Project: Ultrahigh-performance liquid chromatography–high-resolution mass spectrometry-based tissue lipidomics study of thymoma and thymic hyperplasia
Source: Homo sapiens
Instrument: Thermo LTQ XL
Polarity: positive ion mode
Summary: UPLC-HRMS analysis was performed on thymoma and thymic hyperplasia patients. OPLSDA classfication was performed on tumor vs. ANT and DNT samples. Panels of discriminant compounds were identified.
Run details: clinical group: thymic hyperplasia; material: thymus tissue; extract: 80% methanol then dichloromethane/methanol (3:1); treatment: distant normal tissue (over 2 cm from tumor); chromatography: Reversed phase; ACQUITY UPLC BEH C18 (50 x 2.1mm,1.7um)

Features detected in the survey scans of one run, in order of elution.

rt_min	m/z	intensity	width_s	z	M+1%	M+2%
1.66	522.203	3.1e3	8	-	-	-
1.66	575.488	3.0e3	8	-	-	-
1.67	355.368	1.1e4	24	-	-	-
1.67	172.153	4.8e3	36	-	-	-
1.67	232.050	3.4e3	40	-	-	-
1.67	426.312	3.2e3	15	-	-	-
1.67	393.291	3.0e3	10	-	-	-
1.67	338.332	3.0e3	23	-	-	-
1.69	225.149	8.2e3	141	-	-	-
1.69	549.418	4.4e3	5	-	-	-
1.69	490.424	2.5e3	14	-	-	-
1.71	288.269	3.4e4	7	1	10	-
1.71	382.441	1.4e4	10	1	27	-
1.71	484.399	8.1e3	9	1	28	-
1.71	430.416	2.6e3	11	-	-	-
1.73	371.315	2.9e3	14	-	-	-
1.75	336.326	2.9e4	8	1	15	8
1.75	142.026	1.1e4	33	-	-	-
1.75	384.336	6.3e3	47	-	-	-
1.75	645.627	5.7e3	8	-	-	-
1.75	527.401	3.8e3	19	2	46	-
1.75	310.316	2.5e3	17	-	-	-
1.77	646.631	3.9e3	7	-	-	-
1.77	416.373	2.9e3	20	-	-	-
1.77	443.266	2.8e3	7	-	-	-
1.77	151.097	2.6e3	13	-	-	-
1.78	336.312	4.7e3	8	-	-	-
1.80	267.765	4.7e3	9	-	-	-
1.82	235.181	2.9e3	49	-	-	-
1.84	200.148	5.0e3	37	-	-	-
1.84	256.176	4.6e3	54	-	-	-
1.84	117.138	4.4e3	13	-	-	-
1.84	172.064	4.0e3	37	-	-	-
1.84	357.383	2.6e3	16	-	-	-
1.84	319.303	2.6e3	14	-	-	-
1.86	479.372	5.0e3	9	-	-	-
1.87	524.429	6.2e3	8	1	33	-
1.87	468.404	2.7e3	9	-	-	-
1.89	518.172	6.0e3	9	-	-	-
1.89	212.149	4.3e3	66	-	-	-
1.91	546.520	5.2e3	8	-	-	-
1.91	338.334	3.0e3	8	-	-	-
1.93	407.385	2.2e4	7	1	13	-
1.93	396.456	7.7e3	20	-	-	-
1.93	272.222	4.5e3	26	-	-	-
1.95	434.303	2.9e3	8	-	-	-
1.95	213.019	2.8e3	25	-	-	-
1.97	338.335	2.7e3	23	-	-	-
1.98	130.159	3.1e4	233	-	-	-
1.98	473.316	4.6e3	11	-	-	-
1.98	860.665	3.0e3	10	-	-	-
1.98	110.008	2.7e3	65	-	-	-
1.98	141.138	2.7e3	68	-	-	-
2.00	490.344	2.4e4	8	1	22	-
2.00	116.081	5.8e3	40	-	-	-
2.02	151.035	2.1e4	141	-	-	-
2.02	237.112	4.7e3	23	-	-	-
2.02	139.050	4.6e3	11	-	-	-
2.02	463.377	4.0e3	14	-	-	-
2.02	955.570	2.6e3	8	-	-	-
2.04	934.638	1.2e4	10	1	59	16
2.04	962.670	7.3e3	11	1	53	-
2.04	194.118	6.7e3	45	-	-	-
2.04	213.149	3.3e3	38	-	-	-
2.04	115.086	2.5e3	57	-	-	-
2.06	538.144	4.3e4	8	1	27	16
2.06	566.174	4.1e3	8	1	42	-
2.06	151.061	3.7e3	36	-	-	-
2.08	242.175	8.5e3	18	-	-	-
2.08	231.971	7.6e3	65	-	-	-
2.08	422.399	4.9e3	17	1	28	-
2.08	429.336	3.9e3	38	-	-	-
2.08	462.429	3.2e3	14	-	-	-
2.08	816.640	2.6e3	7	-	-	-
2.09	508.434	5.5e3	11	-	-	-
2.09	460.268	5.2e3	59	-	-	-
2.09	152.071	5.0e3	42	-	-	-
2.09	429.419	4.4e3	19	-	-	-
2.09	429.392	4.2e3	32	1	36	-
2.09	702.212	2.7e3	9	1	48	-
2.11	125.107	3.3e4	321	-	-	-
2.11	436.414	1.5e4	8	1	21	-
2.11	198.285	6.1e3	8	-	-	-
2.11	146.117	3.0e3	36	-	-	-
2.15	103.123	3.8e4	321	-	-	-
2.15	772.612	2.9e3	7	-	-	-
2.17	184.073	2.2e4	125	-	-	-
2.17	168.016	4.3e3	87	-	-	-
2.17	429.419	4.1e3	6	-	-	-
2.17	429.391	3.8e3	18	-	-	-
2.17	151.097	2.8e3	35	-	-	-
2.17	568.426	2.5e3	11	-	-	-
2.20	586.467	3.3e3	8	-	-	-
2.22	340.357	2.7e4	8	1	17	-
2.22	728.588	2.6e3	7	-	-	-
2.26	104.107	2.9e4	300	-	-	-
2.26	371.399	8.8e3	8	1	22	-
2.26	194.060	4.8e3	51	-	-	-
2.26	145.017	3.2e3	55	-	-	-
2.28	267.983	1.2e4	207	-	-	-
